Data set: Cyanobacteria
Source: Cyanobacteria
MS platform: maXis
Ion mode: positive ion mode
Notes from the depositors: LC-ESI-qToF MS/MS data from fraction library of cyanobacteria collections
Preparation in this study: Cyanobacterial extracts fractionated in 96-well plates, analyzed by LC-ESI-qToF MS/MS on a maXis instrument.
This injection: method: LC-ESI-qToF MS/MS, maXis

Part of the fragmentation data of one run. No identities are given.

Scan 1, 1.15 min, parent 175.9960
• 89.938 | 68
• 97.996 | 263
• 98.995 | 102
• 99.988 | 81
• 101.002 | 550
• 101.022 | 93
• 106.998 | 432
• 110.991 | 102
• 111.046 | 73
• 114.990 | 81
• 116.006 | 518
• 117.003 | 192
• 117.997 | 88
• 125.007 | 68
• 125.974 | 66
• 126.012 | 90
• 130.119 | 71
• 134.915 | 68
• 134.951 | 73
• 137.002 | 443
• 137.033 | 78
• 137.051 | 90
• 138.001 | 163
• 138.951 | 97
• 140.014 | 105
• 146.007 | 999
• 147.005 | 105
• 148.008 | 110

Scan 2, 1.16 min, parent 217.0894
• 97.992 | 227
• 105.002 | 85
• 106.985 | 100
• 107.000 | 332
• 113.064 | 95
• 116.006 | 152
• 125.027 | 93
• 132.962 | 88
• 134.957 | 199
• 135.106 | 90
• 136.953 | 87
• 137.000 | 438
• 138.000 | 201
• 139.001 | 90
• 140.997 | 102
• 146.005 | 999
• 147.004 | 341
• 148.001 | 185
• 152.965 | 90
• 155.009 | 106
• 157.011 | 144
• 157.062 | 88
• 159.012 | 133
• 176.007 | 346
• 177.008 | 102
• 214.937 | 87
• 215.085 | 211
• 215.133 | 114

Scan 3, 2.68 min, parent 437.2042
• 109.063 | 940
• 123.044 | 750
• 136.084 | 999
• 173.040 | 794
• 207.065 | 603
• 218.925 | 691
• 220.099 | 823
• 235.080 | 588
• 238.112 | 573
• 241.118 | 573
• 251.061 | 720
• 262.042 | 603
• 266.008 | 735
• 283.089 | 808
• 307.096 | 632
• 309.101 | 588
• 322.389 | 603
• 323.032 | 764
• 333.047 | 676
• 346.104 | 632
• 347.138 | 603
• 353.004 | 573
• 356.872 | 750
• 379.182 | 573
• 417.282 | 632
• 419.191 | 720
• 435.085 | 588
• 435.160 | 735

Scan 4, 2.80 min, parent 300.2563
• 117.011 | 437
• 137.058 | 377
• 140.142 | 917
• 153.000 | 392
• 162.972 | 954
• 171.117 | 414
• 173.069 | 414
• 173.098 | 488
• 181.086 | 695
• 183.039 | 399
• 193.092 | 444
• 193.159 | 466
• 195.105 | 414
• 219.094 | 451
• 222.117 | 540
• 223.093 | 799
• 235.172 | 792
• 252.074 | 399
• 252.096 | 407
• 257.067 | 392
• 257.246 | 999
• 258.998 | 710
• 264.236 | 422
• 275.200 | 422
• 275.260 | 407
• 288.129 | 385
• 295.295 | 466
• 298.099 | 518

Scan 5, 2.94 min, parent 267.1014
• 107.052 | 608
• 109.099 | 304
• 121.066 | 517
• 123.039 | 345
• 129.075 | 333
• 139.036 | 471
• 149.068 | 350
• 151.018 | 321
• 161.067 | 327
• 163.073 | 488
• 173.126 | 442
• 177.067 | 333
• 177.091 | 471
• 179.106 | 333
• 196.206 | 327
• 202.100 | 500
• 204.130 | 327
• 205.060 | 339
• 205.084 | 999
• 207.140 | 465
• 208.143 | 494
• 214.069 | 345
• 223.134 | 345
• 234.156 | 310
• 247.061 | 327
• 259.087 | 316
• 265.102 | 712
• 265.139 | 741

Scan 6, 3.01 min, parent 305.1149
• 123.088 | 252
• 128.986 | 268
• 137.099 | 268
• 144.073 | 262
• 145.072 | 247
• 145.102 | 288
• 151.118 | 252
• 157.082 | 242
• 161.092 | 268
• 164.037 | 242
• 165.096 | 303
• 175.116 | 257
• 178.075 | 262
• 191.071 | 247
• 215.141 | 459
• 217.109 | 298
• 223.100 | 247
• 225.110 | 404
• 227.079 | 283
• 233.114 | 545
• 242.095 | 308
• 259.132 | 348
• 261.112 | 262
• 261.169 | 252
• 265.006 | 247
• 287.123 | 308
• 289.237 | 257
• 303.158 | 999

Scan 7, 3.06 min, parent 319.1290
• 134.974 | 457
• 143.083 | 440
• 151.113 | 508
• 156.098 | 466
• 157.104 | 567
• 159.108 | 440
• 161.888 | 415
• 162.973 | 999
• 174.114 | 406
• 179.045 | 440
• 189.118 | 432
• 211.151 | 559
• 215.147 | 457
• 219.108 | 432
• 232.108 | 466
• 238.029 | 432
• 240.983 | 635
• 257.121 | 712
• 263.109 | 466
• 273.157 | 432
• 273.186 | 567
• 275.179 | 500
• 278.166 | 474
• 301.206 | 703
• 312.168 | 508
• 316.236 | 440
• 317.140 | 686
• 317.211 | 432

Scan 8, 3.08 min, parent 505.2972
• 169.118 | 604
• 181.087 | 900
• 204.960 | 582
• 207.076 | 571
• 229.087 | 505
• 263.092 | 538
• 284.103 | 604
• 284.952 | 516
• 287.103 | 516
• 295.089 | 560
• 307.138 | 604
• 311.220 | 757
• 313.178 | 560
• 325.159 | 527
• 328.050 | 516
• 363.187 | 757
• 365.355 | 527
• 406.857 | 549
• 407.178 | 549
• 416.180 | 538
• 424.194 | 538
• 426.149 | 571
• 427.174 | 878
• 429.147 | 659
• 474.088 | 670
• 487.239 | 999
• 503.254 | 834
• 503.327 | 615

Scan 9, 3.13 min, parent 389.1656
• 121.105 | 382
• 123.080 | 337
• 130.098 | 407
• 131.085 | 325
• 149.018 | 388
• 151.054 | 312
• 163.075 | 318
• 165.083 | 357
• 167.034 | 407
• 177.118 | 465
• 179.116 | 363
• 185.137 | 337
• 199.117 | 420
• 213.151 | 420
• 243.099 | 331
• 248.100 | 344
• 249.104 | 344
• 250.988 | 395
• 275.165 | 337
• 277.162 | 318
• 308.970 | 427
• 317.180 | 382
• 335.217 | 452
• 342.140 | 318
• 371.182 | 344
• 373.199 | 585
• 377.166 | 357
• 387.184 | 999

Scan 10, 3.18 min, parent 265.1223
• 91.049 | 370
• 104.020 | 390
• 109.026 | 397
• 131.053 | 363
• 143.068 | 383
• 147.087 | 404
• 149.067 | 363
• 155.111 | 383
• 157.102 | 623
• 160.086 | 390
• 166.051 | 376
• 175.103 | 472
• 175.978 | 363
• 177.089 | 616
• 178.064 | 349
• 180.058 | 342
• 199.112 | 500
• 201.097 | 404
• 204.094 | 787
• 209.999 | 411
• 217.089 | 582
• 219.108 | 452
• 220.152 | 370
• 225.088 | 363
• 245.151 | 397
• 247.149 | 349
• 263.129 | 999
• 263.156 | 411

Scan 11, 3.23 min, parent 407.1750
• 109.067 | 139
• 155.066 | 133
• 181.083 | 139
• 195.097 | 141
• 205.084 | 123
• 207.098 | 132
• 211.096 | 129
• 225.108 | 195
• 237.107 | 202
• 247.134 | 171
• 255.122 | 139
• 261.110 | 153
• 275.125 | 380
• 305.136 | 974
• 306.137 | 160
• 319.153 | 592
• 333.173 | 124
• 335.187 | 203
• 337.242 | 124
• 345.174 | 178
• 347.187 | 227
• 349.161 | 148
• 363.180 | 253
• 363.218 | 120
• 389.203 | 248
• 391.210 | 142
• 392.213 | 177
• 405.188 | 999

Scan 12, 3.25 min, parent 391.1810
• 109.077 | 115
• 111.048 | 120
• 137.100 | 115
• 149.059 | 209
• 155.096 | 117
• 158.093 | 152
• 161.060 | 127
• 165.098 | 122
• 175.074 | 117
• 187.096 | 120
• 191.159 | 117
• 201.049 | 127
• 203.113 | 164
• 205.120 | 124
• 222.125 | 117
• 232.095 | 122
• 236.084 | 120
• 249.242 | 183
• 273.148 | 129
• 273.188 | 129
• 275.158 | 134
• 297.113 | 120
• 315.155 | 162
• 329.132 | 141
• 343.141 | 127
• 359.175 | 237
• 373.198 | 230
• 389.190 | 999
